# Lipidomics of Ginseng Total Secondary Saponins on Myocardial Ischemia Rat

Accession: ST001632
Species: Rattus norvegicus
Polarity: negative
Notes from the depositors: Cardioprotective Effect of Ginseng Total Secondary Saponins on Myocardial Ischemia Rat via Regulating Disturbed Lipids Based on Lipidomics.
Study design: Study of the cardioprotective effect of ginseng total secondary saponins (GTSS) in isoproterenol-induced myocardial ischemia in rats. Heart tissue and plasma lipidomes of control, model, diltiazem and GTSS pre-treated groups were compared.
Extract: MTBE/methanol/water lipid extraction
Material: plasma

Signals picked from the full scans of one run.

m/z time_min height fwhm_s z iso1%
830.321 12.65 9.9e3 5 2 88
830.337 12.65 9.5e3 6 2 109
830.345 12.65 9.4e3 6 2 110
830.878 12.65 9.3e3 4 1 55
830.246 12.65 9.0e3 6 2 147
830.229 12.65 9.0e3 5 2 157
830.313 12.65 8.5e3 6 2 128
830.287 12.65 8.2e3 7 2 121
830.862 12.65 8.0e3 5 1 64
831.751 12.65 7.3e3 6 - -
830.911 12.65 7.2e3 4 - -
830.945 12.65 7.0e3 6 - -
830.296 12.65 6.8e3 7 2 157
830.221 12.65 6.5e3 5 - -
830.971 12.65 6.4e3 6 2 115
830.921 12.65 6.2e3 8 2 146
831.403 12.65 6.2e3 5 3 146
830.166 12.65 6.0e3 5 - -
830.150 12.65 5.8e3 7 - -
830.887 12.65 5.7e3 6 2 69
830.115 12.65 5.6e3 7 1 72
831.136 12.65 5.2e3 6 3 142
830.122 12.65 5.1e3 6 1 80
830.143 12.65 5.1e3 7 - -
831.904 12.65 4.8e3 8 - -
829.596 12.65 4.1e3 9 3 109
832.436 12.65 4.0e3 8 - -
829.711 12.65 3.8e3 7 2 160
876.598 12.66 1.2e4 4 - -
830.329 12.66 9.3e3 5 2 98
830.254 12.66 8.1e3 7 2 153
830.937 12.66 7.8e3 7 2 118
830.237 12.66 5.6e3 5 1 50
830.953 12.66 5.5e3 6 3 77
830.103 12.66 5.2e3 10 - -
830.027 12.66 4.3e3 5 3 203
829.555 12.66 3.2e3 4 - -
832.028 12.66 3.1e3 7 - -
829.403 12.66 3.1e3 4 - -
415.291 12.68 1.1e4 5 - -
831.349 12.68 4.0e3 4 2 125
736.530 12.69 1.1e4 6 - -
770.573 12.69 6.6e3 7 - -
888.552 12.69 5.5e3 11 - -
832.539 12.71 3.7e3 8 - -
857.677 12.73 5.8e3 7 - -
865.617 12.74 7.6e3 9 - -
848.572 12.74 6.8e3 8 1 63
856.335 12.74 4.6e3 5 3 213
856.351 12.74 4.0e3 9 3 220
856.314 12.74 3.1e3 15 2 102
790.558 12.74 2.8e3 7 - -
856.839 12.74 2.5e3 6 - -
856.636 12.76 1.1e4 8 1 39
856.654 12.76 1.1e4 8 1 72
873.672 12.76 1.1e4 6 1 54
850.561 12.76 9.0e3 30 - -
856.507 12.76 7.8e3 10 1 49
856.710 12.76 7.3e3 7 1 43
857.686 12.76 6.2e3 8 - -
906.586 12.76 5.5e3 4 - -
856.476 12.76 5.4e3 7 - -
856.773 12.76 4.9e3 7 - -
856.745 12.76 4.4e3 7 - -
815.630 12.77 8.1e3 8 - -
914.570 12.77 4.9e3 6 - -
908.601 12.79 1.0e4 5 1 65
861.598 12.79 6.8e3 4 - -
936.597 12.79 6.3e3 7 - -
915.572 12.79 5.2e3 7 - -
857.195 12.79 2.8e3 6 3 138
753.550 12.79 2.0e3 7 - -
422.304 12.81 8.2e3 5 - -
886.554 12.81 7.6e3 10 - -
834.579 12.81 6.8e3 8 1 81
894.624 12.81 6.4e3 10 - -
883.601 12.81 4.8e3 4 - -
856.873 12.81 1.9e3 6 - -
844.546 12.82 6.4e3 6 - -
674.514 12.84 1.1e4 4 - -
747.567 12.84 7.0e3 5 - -
864.551 12.84 6.7e3 4 - -
828.556 12.84 5.7e3 5 - -
891.598 12.86 9.5e3 4 1 76
891.570 12.87 1.1e4 5 - -
832.403 12.89 7.8e3 6 3 111
829.600 12.89 7.7e3 7 - -
415.323 12.89 6.6e3 5 - -
832.970 12.89 4.8e3 4 2 91
832.234 12.89 2.9e3 6 - -
438.608 12.91 1.2e4 5 - -
916.228 12.91 1.1e4 4 3 97
833.659 12.91 9.3e3 5 - -
833.710 12.91 6.9e3 5 - -
832.360 12.91 6.5e3 4 3 166
833.737 12.91 6.1e3 5 - -
832.821 12.91 5.8e3 6 - -
832.914 12.91 5.6e3 5 - -
832.837 12.91 5.1e3 5 - -
832.344 12.91 4.6e3 5 2 133
414.829 12.91 4.3e3 6 - -
832.880 12.91 4.2e3 8 - -
832.172 12.91 4.1e3 4 - -
829.696 12.91 4.1e3 6 - -
829.680 12.91 3.2e3 11 - -
832.253 12.91 2.9e3 4 - -
832.304 12.91 2.8e3 5 - -
832.329 12.91 2.8e3 5 - -
832.261 12.91 2.4e3 6 - -
429.312 12.92 1.3e4 7 - -
890.629 12.92 7.5e3 8 - -
820.619 12.92 6.7e3 6 - -
832.351 12.92 4.3e3 4 2 142
857.140 12.92 3.7e3 8 - -
833.023 12.92 2.6e3 9 - -
856.702 12.94 1.2e4 5 - -
842.630 12.94 9.6e3 9 - -
855.938 12.94 5.9e3 4 - -
856.766 12.94 5.8e3 5 - -
856.811 12.94 5.0e3 5 - -
855.886 12.94 4.9e3 4 2 73
855.953 12.94 4.5e3 3 - -
855.349 12.94 3.9e3 6 2 151
831.993 12.94 3.8e3 11 3 103
855.315 12.94 3.7e3 6 2 168
855.399 12.94 3.6e3 7 - -
855.295 12.94 3.4e3 6 - -
855.968 12.94 3.3e3 5 - -
854.396 12.94 3.2e3 8 - -
856.081 12.94 2.9e3 6 2 163
857.017 12.94 2.6e3 5 - -
857.266 12.94 2.3e3 5 - -
894.674 12.95 1.2e4 7 - -
856.729 12.95 8.0e3 4 - -
855.999 12.95 3.6e3 6 - -
849.634 12.95 2.9e3 12 - -
856.884 12.95 2.6e3 7 - -
913.620 12.97 9.7e3 7 1 80
890.567 12.97 8.2e3 11 - -
851.606 12.97 5.2e3 10 - -
764.562 12.99 1.3e4 5 1 43
991.636 12.99 1.1e4 6 1 44
881.676 12.99 9.0e3 5 - -
875.613 12.99 6.7e3 9 - -
880.609 12.99 4.7e3 10 - -
917.590 12.99 4.1e3 3 - -
819.617 13.00 9.3e3 11 - -
800.626 13.00 7.2e3 5 - -
983.814 13.00 3.6e3 5 - -
754.577 13.02 1.2e4 4 1 42
888.594 13.02 7.5e3 5 - -
805.645 13.02 6.0e3 5 - -
952.628 13.02 5.0e3 5 - -
827.645 13.02 3.5e3 5 - -
831.663 13.04 1.4e4 6 - -
790.598 13.04 1.1e4 6 1 49
737.558 13.04 9.2e3 7 1 48
971.663 13.04 8.2e3 4 1 86
922.655 13.04 6.4e3 4 - -
899.582 13.04 4.3e3 16 - -
865.570 13.04 3.4e3 7 - -
846.562 13.05 1.4e4 5 1 52
849.671 13.05 1.2e4 5 1 45
886.554 13.05 9.5e3 14 1 25
943.674 13.05 9.4e3 5 - -
896.640 13.05 7.9e3 5 - -
914.609 13.05 7.7e3 6 1 52
667.142 13.05 6.8e3 6 - -
872.578 13.05 6.7e3 11 - -
922.580 13.05 6.6e3 12 - -
892.677 13.05 5.7e3 4 - -
914.550 13.05 4.6e3 4 - -
884.599 13.05 4.2e3 4 - -
828.579 13.05 4.0e3 11 - -
844.560 13.05 3.1e3 10 - -
760.515 13.05 2.5e3 8 - -
427.296 13.05 1.7e3 6 - -
609.558 13.07 4.4e3 4 - -
918.660 13.07 3.6e3 6 - -
860.595 13.07 3.2e3 10 - -
820.562 13.07 2.3e3 14 - -
936.632 13.09 9.6e3 5 1 47
937.662 13.09 6.8e3 4 - -
843.581 13.09 3.9e3 6 - -
844.599 13.09 2.4e3 6 - -
872.637 13.10 1.2e4 7 - -
882.671 13.10 1.1e4 6 1 48
898.655 13.10 4.5e3 6 - -
953.619 13.10 2.7e3 5 - -
928.640 13.12 9.1e3 5 1 57
421.835 13.12 7.2e3 5 - -
842.628 13.12 7.0e3 8 - -
870.548 13.12 4.5e3 12 - -
918.610 13.12 4.3e3 5 - -
875.599 13.12 3.7e3 7 - -
871.582 13.12 3.6e3 11 - -
869.601 13.14 3.0e3 4 - -
894.546 13.14 2.2e3 9 - -
702.545 13.16 1.2e4 5 - -
863.553 13.16 3.0e3 7 - -
891.591 13.16 1.9e3 4 - -
892.582 13.17 9.3e3 4 - -
873.638 13.17 5.6e3 9 - -
848.578 13.19 8.9e3 5 - -
730.577 13.21 9.6e3 6 - -
858.006 13.22 8.8e3 7 2 104
857.909 13.22 8.7e3 8 2 68
857.205 13.22 8.6e3 7 3 182
857.944 13.22 8.4e3 8 3 89
857.371 13.22 8.0e3 6 2 154
857.259 13.22 7.6e3 6 1 85
857.972 13.22 7.4e3 8 3 83
462.831 13.22 6.9e3 10 - -
858.446 13.22 6.8e3 6 3 183
857.342 13.22 5.9e3 8 - -
858.381 13.22 5.8e3 6 2 110
857.283 13.22 5.8e3 7 - -
858.989 13.22 5.8e3 6 - -
857.331 13.22 5.3e3 6 - -
858.247 13.22 5.2e3 8 3 232
859.546 13.22 5.2e3 8 - -
857.181 13.22 4.5e3 6 1 87
857.016 13.22 4.5e3 6 3 162
857.126 13.22 4.2e3 10 3 246
797.655 13.24 1.2e4 8 - -
858.770 13.24 1.2e4 8 1 27
942.638 13.24 1.1e4 10 - -
857.900 13.24 1.1e4 7 2 54
857.984 13.24 1.1e4 4 2 63
858.557 13.24 1.1e4 6 - -
857.918 13.24 9.8e3 7 2 57
858.460 13.24 9.4e3 6 3 119
857.927 13.24 8.8e3 8 2 64
858.504 13.24 8.5e3 6 3 92
857.937 13.24 8.0e3 8 3 80
858.202 13.24 7.8e3 6 3 120
858.024 13.24 7.3e3 7 3 78
857.960 13.24 7.2e3 9 3 79
858.035 13.24 7.1e3 6 3 83
858.055 13.24 7.0e3 8 3 97
858.085 13.24 6.7e3 8 3 84
857.998 13.24 6.6e3 10 3 90
857.318 13.24 6.5e3 4 1 75
857.296 13.24 6.2e3 6 - -
857.047 13.24 5.3e3 4 3 134
858.260 13.24 5.3e3 6 3 248
857.067 13.24 5.3e3 5 3 170
859.081 13.24 5.2e3 6 2 98
859.473 13.24 5.0e3 9 - -
858.237 13.24 4.7e3 8 3 241
857.143 13.24 4.3e3 10 3 228
856.895 13.24 3.5e3 6 3 157
859.795 13.24 3.0e3 9 - -
889.619 13.25 1.1e4 9 - -
857.419 13.25 1.1e4 8 3 230
857.952 13.25 9.0e3 6 3 83
928.671 13.25 8.2e3 10 - -
858.485 13.25 7.5e3 5 3 124
858.015 13.25 6.7e3 7 3 101
415.836 13.25 6.2e3 6 - -
925.608 13.25 6.0e3 7 - -
915.618 13.25 5.3e3 8 - -
857.217 13.25 4.9e3 5 - -
857.193 13.25 4.7e3 9 - -
859.062 13.25 4.5e3 5 2 136
856.968 13.25 4.4e3 5 3 124
857.245 13.25 4.3e3 5 - -
859.010 13.25 3.7e3 6 2 98
859.386 13.25 3.2e3 6 3 207
901.702 13.29 6.2e3 9 - -
953.175 13.29 5.9e3 5 - -
990.248 13.30 1.2e4 5 1 99
638.573 13.30 1.1e4 5 - -
968.226 13.30 9.0e3 5 1 86
857.513 13.30 7.3e3 4 - -
782.605 13.32 8.6e3 14 - -
769.624 13.32 6.6e3 7 - -
707.595 13.32 6.3e3 5 - -
896.644 13.32 6.1e3 7 - -
922.661 13.32 5.7e3 5 - -
729.616 13.32 5.7e3 6 - -
967.636 13.33 7.7e3 6 - -
943.658 13.33 7.4e3 5 - -
680.576 13.33 6.4e3 3 - -
844.644 13.33 5.6e3 14 - -
879.595 13.33 3.2e3 16 - -
924.671 13.35 1.0e4 5 - -
983.624 13.35 6.2e3 4 - -
922.692 13.37 1.4e4 5 1 55
874.595 13.37 6.0e3 6 1 76
856.610 13.37 3.2e3 13 - -
878.592 13.39 5.1e3 15 - -
791.491 13.40 1.0e4 7 - -
741.497 13.40 1.0e4 15 - -
435.846 13.40 7.4e3 8 - -
762.515 13.40 7.1e3 12 - -
846.843 13.40 3.6e3 5 - -
861.663 13.42 9.7e3 10 - -
888.682 13.42 9.0e3 8 1 60
846.830 13.42 6.2e3 6 - -
804.578 13.42 6.2e3 17 - -
846.795 13.42 6.1e3 4 - -
846.709 13.42 6.0e3 7 1 35
952.674 13.42 5.6e3 9 - -
846.626 13.42 5.6e3 7 1 79
845.405 13.42 4.1e3 5 2 69
845.897 13.42 3.9e3 7 - -
845.888 13.42 3.8e3 6 - -
845.422 13.42 3.8e3 6 2 123
845.322 13.42 3.7e3 7 2 153
785.656 13.42 3.6e3 6 - -
922.620 13.42 3.4e3 5 - -
846.804 13.42 3.4e3 8 - -
845.275 13.42 3.1e3 4 - -
846.002 13.42 3.1e3 7 1 83
874.649 13.42 2.7e3 10 - -
846.933 13.42 2.6e3 5 - -
845.345 13.42 2.4e3 5 - -
847.112 13.42 2.3e3 5 - -
847.069 13.42 2.2e3 7 - -
846.480 13.42 2.2e3 5 3 174
847.086 13.42 1.5e3 5 2 137
456.831 13.43 7.4e3 6 - -
749.642 13.43 5.2e3 7 - -
845.369 13.43 3.1e3 4 2 135
845.940 13.43 3.0e3 7 1 55
971.623 13.45 6.1e3 8 - -
893.606 13.45 5.7e3 9 - -
1049.640 13.45 4.5e3 6 - -
846.787 13.45 3.5e3 6 - -
913.696 13.45 1.5e3 6 - -
942.687 13.47 9.7e3 5 1 51
920.626 13.47 4.7e3 5 - -
853.577 13.48 1.3e4 17 - -
910.661 13.48 1.1e4 5 - -
964.703 13.48 1.0e4 5 - -
832.645 13.48 6.1e3 4 - -
600.391 13.48 5.9e3 14 1 40
789.650 13.48 5.6e3 4 - -
939.642 13.48 4.5e3 13 - -
868.690 13.48 4.4e3 6 - -
863.653 13.48 3.8e3 4 - -
851.565 13.48 2.7e3 10 - -
829.559 13.50 3.8e3 9 - -
898.578 13.50 3.4e3 4 - -
729.412 13.52 5.0e3 9 - -
904.575 13.52 3.8e3 23 - -
985.638 13.54 9.9e3 13 - -
862.650 13.54 7.6e3 11 - -
848.697 13.54 6.9e3 4 - -
1018.744 13.54 3.0e3 4 - -
953.694 13.55 1.2e4 8 - -
934.642 13.55 6.0e3 12 - -
859.240 13.55 3.2e3 9 - -
945.675 13.57 1.1e4 12 - -
463.839 13.57 9.1e3 9 2 50
1011.641 13.57 7.8e3 11 - -
872.681 13.57 7.3e3 5 - -
997.673 13.57 4.7e3 4 - -
853.667 13.57 4.3e3 10 - -
859.123 13.57 4.0e3 8 3 242
859.110 13.57 3.7e3 7 3 189
861.039 13.57 3.4e3 9 3 127
858.990 13.57 3.1e3 6 3 177
858.974 13.57 3.1e3 9 3 206
860.768 13.59 1.3e4 9 - -
860.804 13.59 8.3e3 8 - -
903.718 13.59 8.2e3 8 - -
860.822 13.59 7.8e3 9 - -
859.970 13.59 6.8e3 7 1 79
860.590 13.59 6.5e3 9 3 81
860.003 13.59 6.4e3 8 2 61
860.858 13.59 6.3e3 8 - -
860.042 13.59 6.2e3 8 3 81
860.885 13.59 5.9e3 8 - -
859.365 13.59 5.5e3 9 2 148
859.980 13.59 5.3e3 8 - -
859.940 13.59 5.3e3 9 3 98
859.292 13.59 5.1e3 8 - -
860.113 13.59 4.6e3 9 3 98
859.337 13.59 4.4e3 9 1 71
861.108 13.59 4.4e3 7 2 83
860.994 13.59 4.3e3 8 - -
861.011 13.59 4.1e3 9 3 78
861.048 13.59 4.0e3 5 3 106
860.087 13.59 4.0e3 9 3 112
861.028 13.59 3.9e3 6 3 80
858.941 13.59 2.8e3 7 3 197
858.760 13.59 2.5e3 7 3 159
858.554 13.59 2.4e3 10 3 168
861.410 13.59 2.3e3 10 3 189
860.795 13.60 1.1e4 8 - -
799.671 13.60 1.0e4 7 1 50
859.914 13.60 9.7e3 8 1 66
859.933 13.60 8.4e3 8 2 53
859.951 13.60 7.1e3 6 2 63
859.988 13.60 7.1e3 7 2 56
860.574 13.60 6.6e3 8 3 80
859.073 13.60 6.5e3 4 3 105
859.355 13.60 6.2e3 9 2 169
